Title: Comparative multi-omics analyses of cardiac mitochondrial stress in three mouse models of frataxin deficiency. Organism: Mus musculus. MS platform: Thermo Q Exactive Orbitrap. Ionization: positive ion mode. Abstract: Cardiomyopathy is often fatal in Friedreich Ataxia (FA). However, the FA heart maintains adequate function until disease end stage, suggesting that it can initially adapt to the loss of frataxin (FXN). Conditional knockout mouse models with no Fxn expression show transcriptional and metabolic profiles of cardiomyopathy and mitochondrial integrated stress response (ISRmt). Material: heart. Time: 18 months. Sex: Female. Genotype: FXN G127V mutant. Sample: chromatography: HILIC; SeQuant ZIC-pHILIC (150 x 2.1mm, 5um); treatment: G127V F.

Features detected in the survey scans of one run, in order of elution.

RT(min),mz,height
9.68,220.971,3.1e4
9.68,830.129,2.9e4
9.68,223.009,2.9e4
9.68,232.079,2.8e4
9.70,279.101,4.8e4
9.70,348.071,4.6e4
9.70,416.374,4.5e4
9.72,372.084,1.3e5
9.72,205.119,5.4e4
9.72,255.083,5.3e4
9.72,420.332,4.9e4
9.72,239.139,4.0e4
9.72,118.123,2.8e4
9.75,176.041,2.2e5
9.75,356.078,1.7e5
9.75,293.053,7.3e4
9.75,362.083,6.7e4
9.75,198.113,5.0e4
9.75,213.054,4.5e4
9.75,165.066,3.7e4
9.75,218.139,3.4e4
9.77,241.130,3.7e5
9.77,411.162,3.0e5
9.77,296.066,1.8e5
9.77,72.055,1.6e5
9.77,537.196,1.3e5
9.77,307.110,1.2e5
9.77,340.101,1.0e5
9.77,271.061,7.6e4
9.77,221.019,7.3e4
9.77,186.034,5.6e4
9.77,171.077,4.6e4
9.77,536.166,4.6e4
9.79,515.214,2.8e5
9.79,673.301,1.6e5
9.81,547.269,2.4e5
9.81,432.163,1.8e5
9.81,563.233,1.7e5
9.81,361.114,1.4e5
9.81,548.256,1.1e5
9.81,694.302,9.5e4
9.81,139.123,9.5e4
9.81,417.201,8.6e4
9.81,187.108,7.4e4
9.83,199.181,1.3e5
9.83,213.160,9.1e4
9.85,809.406,3.4e5
9.85,184.073,2.6e5
9.85,114.055,1.7e5
9.85,259.108,1.6e5
9.85,237.083,1.2e5
9.85,391.184,1.1e5
9.87,132.108,3.4e5
9.87,86.060,2.2e5
9.87,929.484,1.4e5
9.87,110.060,1.2e5
9.87,782.389,1.2e5
9.87,325.154,4.1e4
9.89,132.036,3.9e5
9.89,72.055,3.8e5
9.89,258.124,2.9e5
9.89,132.097,2.4e5
9.89,137.065,1.9e5
9.89,129.102,1.6e5
9.89,279.094,1.2e5
9.91,258.099,2.2e5
9.93,87.079,4.0e5
9.93,263.127,3.5e5
9.93,578.417,1.9e5
9.93,180.160,1.6e5
9.93,128.143,1.2e5
9.95,255.094,3.2e5
9.95,732.877,1.7e5
9.95,214.067,1.7e5
9.95,286.132,1.3e5
9.95,83.059,7.2e4
9.97,132.446,2.8e5
9.97,230.045,2.4e5
9.97,177.075,1.6e5
9.99,984.029,3.3e5
9.99,114.061,2.7e5
9.99,87.055,1.4e5
10.01,128.071,1.8e5
10.03,787.926,3.7e5
10.03,416.185,1.6e5
10.03,263.169,1.5e5
10.03,230.090,5.6e4
10.05,132.046,2.9e5
10.05,245.136,2.7e5
10.05,547.253,2.1e5
10.05,149.023,1.3e5
10.05,755.375,1.2e5
10.07,678.337,3.6e5
10.07,132.063,3.3e5
10.07,392.287,1.6e5
10.07,798.413,1.5e5
10.07,166.052,1.4e5
10.07,148.078,1.3e5
10.07,694.302,5.7e4
10.07,733.378,5.1e4
